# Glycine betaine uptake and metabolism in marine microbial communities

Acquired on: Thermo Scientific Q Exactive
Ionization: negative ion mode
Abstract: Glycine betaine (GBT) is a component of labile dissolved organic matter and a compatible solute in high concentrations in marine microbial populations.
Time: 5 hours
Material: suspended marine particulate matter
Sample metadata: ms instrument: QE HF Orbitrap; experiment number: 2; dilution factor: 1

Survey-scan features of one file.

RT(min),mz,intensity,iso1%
14.81,63.9994,1.7e5,-
14.81,176.9318,1.4e5,-
14.84,60.9686,1.7e5,-
14.85,150.0663,7.3e5,-
14.85,175.0616,6.3e5,-
14.85,186.0778,5.5e5,-
14.85,97.0395,5.4e5,-
14.85,189.0774,5.0e5,-
14.85,161.0458,4.0e5,-
14.85,69.0081,3.7e5,-
14.85,116.0242,3.5e5,-
14.85,190.0726,2.8e5,-
14.85,173.0823,2.5e5,-
14.85,137.0345,2.1e5,-
14.85,165.0774,1.6e5,-
14.85,101.0344,1.2e5,-
14.87,80.0104,1.6e5,-
14.89,131.0352,1.1e6,-
14.89,61.0009,1.1e6,-
14.89,122.0348,1.1e6,-
14.89,163.0616,1.1e6,-
14.89,82.0285,9.6e5,-
14.89,134.0349,9.5e5,-
14.89,120.0555,9.0e5,-
14.89,105.0445,8.7e5,-
14.89,107.0239,8.1e5,-
14.89,81.0445,8.0e5,-
14.89,157.0510,7.3e5,-
14.89,95.0238,7.1e5,-
14.89,159.0667,7.0e5,-
14.89,111.0551,6.6e5,-
14.89,123.0552,6.5e5,-
14.89,90.0085,6.3e5,-
14.89,110.0347,6.0e5,-
14.89,118.0398,5.9e5,-
14.89,124.0504,5.8e5,-
14.89,108.0190,5.7e5,-
14.89,93.0081,5.3e5,-
14.89,162.0663,5.1e5,-
14.89,121.0395,4.8e5,-
14.89,149.0458,4.7e5,-
14.89,138.0661,4.4e5,-
14.89,99.0187,4.3e5,-
14.89,125.0344,3.7e5,-
14.89,152.0455,3.5e5,-
14.89,202.0728,3.3e5,-
14.89,198.0779,2.9e5,-
14.89,96.0554,2.8e5,-
14.89,111.0188,2.7e5,-
14.89,133.0395,2.3e5,-
14.89,119.0239,1.9e5,-
14.89,162.9590,1.4e5,-
14.90,118.9408,1.2e5,-
14.92,61.0274,2.2e5,-
14.94,76.9687,1.7e5,-
14.94,256.9106,1.3e5,-
14.94,206.9517,1.0e5,-
14.98,272.9242,8.8e4,-
15.00,138.0186,1.3e5,-
15.00,111.0187,1.0e5,-
15.01,90.0085,6.5e5,-
15.01,93.0081,3.6e5,-
15.01,160.0507,3.3e5,-
15.01,89.0133,2.7e5,-
15.04,61.0268,3.6e5,-
15.04,61.0091,1.4e5,-
15.04,61.0109,1.3e5,-
15.04,89.0231,1.2e5,-
15.11,60.8694,7.4e5,-
15.12,61.0174,4.5e5,-
15.14,227.7992,2.2e5,-
15.17,148.0505,1.0e6,-
15.17,131.0352,9.5e5,-
15.17,120.0555,9.4e5,-
15.17,105.0446,9.3e5,-
15.17,171.0667,9.3e5,-
15.17,130.0399,9.1e5,-
15.17,163.0616,9.0e5,-
15.17,134.0349,8.9e5,-
15.17,157.0510,8.9e5,-
15.17,116.9273,8.4e5,-
15.17,122.0347,8.1e5,-
15.17,133.0508,7.1e5,-
15.17,150.0662,6.3e5,-
15.17,175.0618,5.9e5,-
15.17,186.0778,5.8e5,-
15.17,144.0557,5.8e5,-
15.17,189.0773,5.7e5,-
15.17,159.0667,5.7e5,-
15.17,147.0666,5.1e5,-
15.17,177.0772,5.0e5,-
15.17,162.0663,4.6e5,-
15.17,187.0617,4.3e5,-
15.17,172.0620,4.2e5,-
15.17,202.0728,4.2e5,-
15.17,160.0506,3.5e5,-
15.17,146.0349,3.3e5,-
15.17,210.0779,3.3e5,-
15.17,173.0459,3.3e5,-
15.17,146.0713,3.2e5,-
15.17,201.0775,3.1e5,-
15.17,173.0823,2.9e5,-
15.17,119.0239,2.9e5,-
15.17,225.0890,2.7e5,-
15.17,164.0456,2.4e5,-
15.17,216.0885,2.3e5,-
15.17,89.0132,2.3e5,-
15.17,213.0886,2.2e5,-
15.17,158.0463,2.1e5,-
15.17,161.0458,2.0e5,-
15.17,184.0621,1.9e5,-
15.17,96.0555,1.9e5,-
15.17,123.0188,1.8e5,-
15.17,188.0570,1.7e5,-
15.17,125.0345,1.6e5,-
15.17,152.0455,1.4e5,-
15.17,135.0553,1.3e5,-
15.17,135.0665,1.3e5,-
15.17,101.0232,1.2e5,-
15.17,99.9245,9.5e4,-
15.19,136.0505,8.0e5,-
15.19,90.0084,6.3e5,-
15.19,108.0191,4.7e5,-
15.19,124.0504,3.7e5,-
15.19,60.9795,2.9e5,-
15.19,134.0713,1.3e5,-
15.19,265.9099,1.1e5,-
15.20,61.0367,2.1e5,-
15.20,129.0909,1.4e5,-
15.22,227.8020,2.3e5,-
15.22,117.9275,1.4e5,-
15.23,339.9041,1.9e5,-
15.25,116.9273,9.8e5,-
15.25,60.8694,6.5e5,-
15.25,111.0187,1.5e5,-
15.25,171.1381,1.5e5,-
15.28,61.0271,3.7e5,-
15.28,61.0047,1.8e5,-
15.28,138.0186,1.3e5,-
15.30,166.0533,1.5e5,-
15.31,60.9566,3.8e5,-
15.31,61.0367,1.8e5,-
15.31,61.0078,1.8e5,-
15.31,76.9687,1.4e5,-
15.31,188.9536,1.2e5,-
15.33,61.0013,9.5e5,-
15.36,253.9028,1.0e5,-
15.38,60.9729,1.9e5,-
15.38,63.9994,1.8e5,-
15.39,61.0164,9.4e5,-
15.41,60.9781,2.3e5,-
15.41,100.0392,1.4e5,-
15.41,304.9202,1.1e5,-
15.42,101.0344,1.2e5,-
15.44,72.0078,2.0e5,-
15.44,138.0186,1.6e5,-
15.47,115.0388,2.0e5,-
15.47,227.7985,2.0e5,-
15.49,60.8694,6.2e5,-
15.50,113.0344,2.3e5,-
15.52,108.0191,8.7e5,-
15.52,82.0398,8.3e5,-
15.52,95.0238,7.2e5,-
15.52,82.0285,7.2e5,-
15.52,107.0239,6.9e5,-
15.52,124.0504,6.3e5,-
15.52,123.0552,5.6e5,-
15.52,99.0187,4.9e5,-
15.52,76.0027,4.9e5,-
15.52,69.0081,4.2e5,-
15.52,97.0394,4.1e5,-
15.52,138.0662,3.9e5,-
15.52,84.0190,3.7e5,-
15.52,111.0188,3.2e5,-
15.52,119.0239,3.0e5,-
15.52,96.0078,2.7e5,-
15.52,138.0297,2.2e5,-
15.52,135.0664,2.1e5,-
15.52,112.9980,2.0e5,-
15.52,72.9918,2.0e5,-
15.52,165.0773,1.6e5,-
15.54,122.0348,1.0e6,-
15.54,90.0085,1.0e6,-
15.54,148.0505,9.9e5,-
15.54,130.0399,9.4e5,-
15.54,120.0555,9.4e5,-
15.54,121.0507,9.3e5,-
15.54,163.0616,8.9e5,-
15.54,171.0667,8.7e5,-
15.54,105.0445,8.7e5,-
15.54,134.0349,8.5e5,-
15.54,118.0398,8.1e5,-
15.54,159.0666,7.8e5,-
15.54,93.0081,6.8e5,-
15.54,150.0662,6.6e5,-
15.54,133.0508,6.1e5,-
15.54,162.0663,5.6e5,-
15.54,186.0777,5.4e5,-
15.54,175.0617,5.4e5,-
15.54,189.0774,5.2e5,-
